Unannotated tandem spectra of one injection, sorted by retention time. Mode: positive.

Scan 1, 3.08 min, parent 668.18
299.2117: 4
379.1378: 3
382.1234: 4
416.3146: 3
418.0897: 5
471.9254: 5
486.4068: 2
506.5117: 3
517.9234: 2
527.0953: 3
529.3436: 2
535.0416: 3
559.8223: 6
580.2191: 3
588.3742: 5
606.1797: 12
609.2050: 3
614.2243: 6
622.1746: 6
623.2662: 7
624.1747: 19
631.0805: 5
631.6951: 5
632.2638: 14
633.0969: 7
645.7186: 2
649.9564: 100
651.2311: 11

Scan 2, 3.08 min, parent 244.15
98.0688: 6
124.0139: 3
124.9519: 3
143.0254: 3
156.0141: 2
164.1514: 2
166.0103: 3
168.0995: 5
170.0517: 2
172.0191: 2
180.1929: 4
182.0213: 9
183.1326: 3
184.0405: 18
185.1499: 4
188.0739: 2
197.0823: 7
198.0393: 15
199.1265: 8
200.0478: 7
208.1339: 20
209.1006: 3
211.9639: 5
213.1415: 3
216.0170: 6
225.9931: 100
227.0561: 11
228.9922: 3

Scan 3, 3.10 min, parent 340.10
216.0009: 2
236.1947: 4
238.1163: 2
250.1602: 2
261.9769: 3
266.2383: 2
267.1295: 2
268.1748: 4
276.1069: 6
277.1104: 3
278.1918: 7
279.1292: 4
280.1201: 10
281.0389: 4
286.0595: 2
294.2060: 16
295.1354: 6
296.1812: 12
297.2087: 2
304.0611: 13
305.0785: 4
310.1108: 2
312.1138: 3
321.1524: 10
322.0849: 100
323.0497: 25
330.9418: 4
340.1031: 4

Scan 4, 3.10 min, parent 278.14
95.9652: 3
189.1635: 2
190.1806: 2
192.0313: 4
194.0684: 3
200.0622: 2
203.0426: 2
206.0670: 2
207.2161: 2
214.1805: 2
216.1353: 7
217.1402: 2
218.0878: 9
219.0827: 3
220.0880: 2
232.0864: 13
233.0142: 5
234.1008: 14
235.1366: 2
236.0659: 4
242.1440: 9
245.9907: 2
250.0630: 12
251.1796: 2
259.1153: 2
260.1473: 100
261.0194: 9
269.2644: 2

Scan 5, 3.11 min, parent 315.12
172.9661: 2
193.0337: 2
194.0479: 2
200.0323: 2
211.1144: 2
219.0738: 2
227.2198: 2
233.1296: 2
236.8887: 2
241.0435: 6
250.9874: 3
253.2629: 4
254.1914: 3
255.1109: 6
256.0344: 4
261.1310: 2
268.2711: 2
269.1019: 16
270.0741: 6
271.1875: 13
272.1979: 2
279.0756: 12
283.2669: 3
287.1940: 8
297.0740: 100
297.9915: 24
305.8704: 4
315.1155: 17

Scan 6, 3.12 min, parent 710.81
349.8856: 7
365.1820: 6
382.2690: 7
470.3377: 6
472.0202: 7
529.9213: 6
566.1123: 13
591.2514: 7
594.0739: 7
596.9142: 6
600.2437: 7
603.0383: 7
620.2793: 8
630.2480: 10
636.1898: 6
649.2763: 16
650.4401: 7
657.0458: 8
658.8395: 6
663.9534: 8
666.3047: 26
667.0802: 19
674.1637: 10
674.8869: 10
688.8816: 6
692.1606: 100
693.0670: 98
694.3705: 7

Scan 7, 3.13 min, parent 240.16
99.9787: 2
112.0083: 2
114.0064: 3
130.9845: 3
150.0779: 4
152.0309: 4
166.0257: 3
168.1074: 4
172.1809: 2
176.1649: 4
178.0924: 3
180.0657: 12
182.0042: 12
189.9618: 4
194.0604: 22
195.0672: 9
196.2039: 9
197.1000: 3
198.1035: 7
204.0803: 11
205.1417: 2
208.2669: 7
209.1371: 3
210.1030: 5
210.7948: 2
212.1122: 6
222.0998: 100
223.0347: 17

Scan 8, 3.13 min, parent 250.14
150.0846: 2
159.9483: 2
162.1034: 2
164.1358: 3
169.0866: 6
176.0247: 5
177.0213: 3
178.1884: 2
186.0613: 3
187.0187: 3
188.0725: 3
189.9856: 7
191.0603: 4
192.0937: 2
201.0703: 6
204.0692: 17
204.9863: 7
206.0807: 20
206.8927: 3
208.1110: 3
214.0423: 6
218.0453: 5
220.0528: 3
222.0444: 10
231.1557: 2
232.0494: 100
232.9936: 18
241.1947: 4

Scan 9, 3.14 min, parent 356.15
250.1528: 2
253.1283: 2
270.0855: 2
271.2577: 2
277.8836: 2
281.1284: 2
292.0139: 3
293.2504: 2
294.1981: 4
294.9898: 4
296.1500: 5
297.1258: 2
302.1072: 2
308.2234: 2
309.1066: 3
310.1318: 11
311.1361: 6
312.0985: 11
313.1808: 2
319.1767: 2
320.1465: 8
321.0191: 4
324.1915: 2
325.9000: 2
337.0788: 14
338.0842: 100
339.0206: 25
346.7505: 2

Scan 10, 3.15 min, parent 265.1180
134.1099: 2
135.0930: 1
135.9319: 1
177.0414: 1
179.2033: 2
189.1432: 1
191.0314: 2
193.1150: 1
195.1479: 1
202.9854: 5
204.1528: 1
205.0602: 4
205.9664: 4
207.1663: 2
209.1808: 1
219.0324: 13
220.0089: 4
221.0432: 12
221.8461: 2
223.1345: 1
229.1471: 4
230.2227: 2
234.0829: 3
237.0742: 3
246.1283: 2
247.1043: 100
248.0204: 12
250.0956: 1

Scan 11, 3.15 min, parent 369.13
241.1604: 1
248.2321: 1
263.2584: 2
267.0378: 2
271.0802: 2
280.2983: 1
287.2748: 2
290.9929: 2
294.1199: 2
297.1228: 2
305.0146: 2
307.1551: 4
308.2855: 5
309.0766: 3
310.2533: 3
322.3338: 2
323.0493: 14
324.2197: 7
325.0717: 6
326.1339: 4
332.0857: 3
333.0233: 10
334.2605: 3
341.0191: 3
350.1826: 23
351.0159: 100
352.1087: 20
360.0532: 2

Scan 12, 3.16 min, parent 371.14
227.0730: 2
252.9582: 2
255.1817: 2
283.0987: 3
292.1757: 2
293.0490: 2
295.2896: 1
299.1046: 2
307.1189: 4
308.2482: 2
309.0472: 7
310.1096: 5
311.1042: 6
312.2684: 3
324.2112: 2
325.0927: 13
326.1355: 8
327.1407: 11
328.3176: 2
333.9716: 2
335.0446: 15
336.1941: 2
339.2358: 2
340.0376: 1
343.3393: 3
352.2136: 20
353.0734: 100
354.1178: 29

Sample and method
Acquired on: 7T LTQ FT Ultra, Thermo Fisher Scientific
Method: reverse phase LC, positive ESI, FT-ICR
Run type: pooled QC
Data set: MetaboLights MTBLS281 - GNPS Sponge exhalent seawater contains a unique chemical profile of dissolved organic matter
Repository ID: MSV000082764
